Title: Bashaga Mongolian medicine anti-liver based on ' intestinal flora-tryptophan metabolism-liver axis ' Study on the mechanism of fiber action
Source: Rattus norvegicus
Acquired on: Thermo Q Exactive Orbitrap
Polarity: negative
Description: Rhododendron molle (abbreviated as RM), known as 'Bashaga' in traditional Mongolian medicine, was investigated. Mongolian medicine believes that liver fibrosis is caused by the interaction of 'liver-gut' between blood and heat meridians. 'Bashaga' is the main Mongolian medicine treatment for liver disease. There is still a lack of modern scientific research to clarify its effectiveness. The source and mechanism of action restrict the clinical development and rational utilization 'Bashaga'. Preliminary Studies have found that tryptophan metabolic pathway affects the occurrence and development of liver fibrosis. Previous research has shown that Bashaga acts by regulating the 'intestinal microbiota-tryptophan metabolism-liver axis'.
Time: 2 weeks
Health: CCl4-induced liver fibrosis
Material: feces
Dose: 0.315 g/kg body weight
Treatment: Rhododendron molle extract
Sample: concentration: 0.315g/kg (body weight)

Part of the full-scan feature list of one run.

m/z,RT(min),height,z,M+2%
232.082,1.74,4.5e4,-,-
301.151,1.74,4.3e4,-,-
187.108,1.77,5.9e5,1,-
189.062,1.77,4.7e5,-,-
146.056,1.77,4.7e5,-,-
223.108,1.77,3.7e5,1,-
238.129,1.77,3.7e5,-,-
252.018,1.77,3.4e5,-,-
549.167,1.77,3.1e5,-,-
217.082,1.77,3.1e5,-,-
194.996,1.77,2.8e5,-,-
220.039,1.77,2.6e5,-,-
445.131,1.77,2.6e5,-,-
182.056,1.77,2.0e5,-,-
503.162,1.77,2.0e5,-,-
310.014,1.77,2.0e5,-,-
173.092,1.77,2.0e5,-,-
103.050,1.77,1.9e5,-,-
288.988,1.77,1.9e5,-,-
274.104,1.77,1.9e5,-,-
211.027,1.77,1.8e5,-,-
196.072,1.77,1.6e5,-,-
285.022,1.77,1.6e5,-,-
243.098,1.77,1.6e5,-,-
307.072,1.77,1.6e5,-,-
318.130,1.77,1.6e5,-,-
253.119,1.77,1.5e5,-,-
311.098,1.77,1.4e5,-,-
139.050,1.77,1.4e5,-,-
227.114,1.77,1.4e5,-,-
224.023,1.77,1.4e5,-,-
282.029,1.77,1.2e5,-,-
193.017,1.77,1.2e5,-,-
145.097,1.77,1.2e5,-,-
204.087,1.77,1.2e5,-,-
234.019,1.77,1.2e5,-,-
230.078,1.77,1.1e5,-,-
203.012,1.77,1.1e5,-,-
519.156,1.77,1.1e5,-,-
244.094,1.77,1.1e5,-,-
